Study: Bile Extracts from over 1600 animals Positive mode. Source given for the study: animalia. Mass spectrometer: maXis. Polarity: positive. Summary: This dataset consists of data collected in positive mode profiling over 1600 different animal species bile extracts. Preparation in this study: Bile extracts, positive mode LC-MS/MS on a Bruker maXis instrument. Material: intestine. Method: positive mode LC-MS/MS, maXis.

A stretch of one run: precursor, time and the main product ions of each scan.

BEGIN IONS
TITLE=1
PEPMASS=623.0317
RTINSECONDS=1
331.953 15
393.970 21
413.976 18
415.973 16
455.986 22
475.995 23
477.988 43
540.006 99
558.015 37
623.032 100
END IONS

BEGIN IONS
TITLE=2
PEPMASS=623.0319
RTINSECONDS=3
393.970 23
413.975 18
415.972 13
455.987 19
475.994 22
477.991 36
540.006 100
541.009 14
558.016 35
623.031 93
END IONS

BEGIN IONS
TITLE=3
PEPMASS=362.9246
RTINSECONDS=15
104.984 5
119.079 4
158.922 6
158.962 100
159.967 12
184.096 15
185.095 4
226.948 26
263.004 6
END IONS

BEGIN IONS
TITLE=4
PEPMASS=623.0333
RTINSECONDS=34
331.955 16
393.971 25
413.976 18
455.988 21
475.992 23
477.988 42
540.006 100
541.013 13
558.020 37
623.033 94
END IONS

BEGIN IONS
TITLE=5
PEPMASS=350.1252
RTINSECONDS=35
136.057 17
174.036 7
174.090 100
175.095 10
176.095 13
204.101 10
220.099 6
222.113 7
236.123 6
254.145 8
END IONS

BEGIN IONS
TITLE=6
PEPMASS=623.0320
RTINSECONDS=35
351.960 12
393.971 23
413.977 16
415.975 14
455.985 19
475.996 20
477.989 37
540.006 100
558.015 31
623.030 84
END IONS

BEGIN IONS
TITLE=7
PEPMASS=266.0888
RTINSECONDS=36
130.020 9
136.061 17
148.060 11
160.058 24
188.018 9
188.056 100
189.058 15
192.045 21
220.072 8
266.086 21
END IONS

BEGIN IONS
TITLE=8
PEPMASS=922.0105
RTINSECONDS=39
242.102 8
252.016 6
283.035 5
285.014 5
301.193 5
304.000 10
410.085 5
922.018 100
END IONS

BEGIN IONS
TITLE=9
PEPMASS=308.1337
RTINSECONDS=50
97.030 8
136.060 100
137.057 11
137.093 9
146.063 8
148.072 10
207.021 9
240.047 7
304.013 47
305.016 8
END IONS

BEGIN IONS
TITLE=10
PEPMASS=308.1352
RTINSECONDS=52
105.031 6
118.983 7
136.022 8
136.061 100
137.047 10
137.064 9
151.077 7
200.963 7
269.010 9
304.015 42
END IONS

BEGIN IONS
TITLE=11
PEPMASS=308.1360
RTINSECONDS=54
130.041 8
136.062 100
137.060 8
148.081 7
162.021 6
240.057 8
267.977 7
285.064 6
286.003 15
304.018 35
END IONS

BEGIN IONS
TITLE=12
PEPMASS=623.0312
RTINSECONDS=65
393.970 25
413.974 16
415.974 16
455.987 23
475.994 23
477.991 46
540.005 100
541.011 13
558.016 33
623.032 89
END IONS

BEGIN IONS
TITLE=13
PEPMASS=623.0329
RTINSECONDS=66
331.953 13
393.974 25
413.976 14
415.971 16
455.988 21
475.992 25
477.989 41
540.005 100
558.019 37
623.033 79
END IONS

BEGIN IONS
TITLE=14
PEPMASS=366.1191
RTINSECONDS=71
146.096 9
174.089 16
176.106 30
202.086 11
204.097 48
205.102 10
222.113 13
236.128 100
268.151 26
284.057 9
END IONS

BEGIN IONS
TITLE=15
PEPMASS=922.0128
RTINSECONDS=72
268.009 4
277.114 4
304.088 4
410.088 11
432.086 6
648.089 5
789.977 7
922.007 100
END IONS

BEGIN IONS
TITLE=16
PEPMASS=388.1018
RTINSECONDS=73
187.056 6
211.057 10
244.091 13
258.114 9
290.101 21
290.136 100
291.138 10
308.130 7
328.070 7
356.079 9
END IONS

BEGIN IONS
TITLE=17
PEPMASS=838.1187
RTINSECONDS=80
144.049 6
144.078 17
207.014 4
217.098 21
218.106 12
355.122 4
479.840 5
621.915 7
622.034 100
623.038 22
END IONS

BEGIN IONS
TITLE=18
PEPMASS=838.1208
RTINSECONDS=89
144.079 40
171.087 5
213.076 4
217.096 30
218.100 10
539.991 5
622.032 100
622.965 8
623.038 15
624.010 4
END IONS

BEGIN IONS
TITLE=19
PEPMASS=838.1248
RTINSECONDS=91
144.037 5
144.080 41
145.086 8
184.998 4
217.093 40
539.992 3
621.860 4
622.026 100
622.955 4
623.028 11
END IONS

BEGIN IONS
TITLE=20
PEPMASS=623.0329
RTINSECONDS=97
393.969 24
413.978 18
415.973 17
455.989 21
475.996 23
477.988 44
540.006 100
541.012 14
558.018 35
623.032 93
END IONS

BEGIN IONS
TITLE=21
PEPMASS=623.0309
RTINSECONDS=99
331.950 14
393.968 21
413.974 19
415.970 19
455.988 20
475.992 25
477.990 42
540.006 99
558.017 38
623.032 100
END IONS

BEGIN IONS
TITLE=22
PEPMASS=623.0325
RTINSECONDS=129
331.953 12
393.972 25
413.974 18
415.970 19
455.988 21
475.993 27
477.988 44
540.006 100
558.018 37
623.032 88
END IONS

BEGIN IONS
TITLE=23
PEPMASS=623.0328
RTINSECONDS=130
331.954 13
393.970 23
413.976 16
415.975 12
455.984 23
475.990 21
477.986 38
540.006 100
558.017 32
623.033 82
END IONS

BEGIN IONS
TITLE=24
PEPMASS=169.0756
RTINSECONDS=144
115.053 15
116.054 2
134.997 2
142.064 4
169.074 100
END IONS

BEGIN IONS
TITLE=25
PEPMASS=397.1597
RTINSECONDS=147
152.069 100
153.069 6
154.040 5
180.064 89
181.075 6
188.060 6
190.071 6
212.090 31
220.070 8
288.084 6
END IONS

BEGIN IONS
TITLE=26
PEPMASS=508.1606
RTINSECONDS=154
145.061 11
207.088 9
213.062 7
226.025 9
230.046 9
230.078 29
231.075 8
301.072 100
303.062 11
303.098 8
END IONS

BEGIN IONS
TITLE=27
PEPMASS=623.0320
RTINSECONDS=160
331.953 15
393.968 22
413.976 15
415.970 13
455.985 22
475.991 21
477.987 38
540.006 100
558.017 31
623.033 87
END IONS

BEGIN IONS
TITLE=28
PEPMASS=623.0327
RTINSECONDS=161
331.952 15
393.969 23
413.978 17
415.970 17
455.986 23
475.992 24
477.988 47
540.007 100
558.018 36
623.032 95
END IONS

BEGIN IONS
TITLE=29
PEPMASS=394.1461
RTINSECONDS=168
101.017 5
113.022 6
172.075 44
173.086 5
200.105 100
201.110 13
218.072 8
218.116 93
219.118 12
287.083 4
END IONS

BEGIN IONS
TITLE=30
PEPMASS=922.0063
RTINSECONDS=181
203.071 5
229.148 6
251.965 6
307.060 6
420.045 6
447.026 6
463.307 5
481.143 6
677.965 8
922.012 100
END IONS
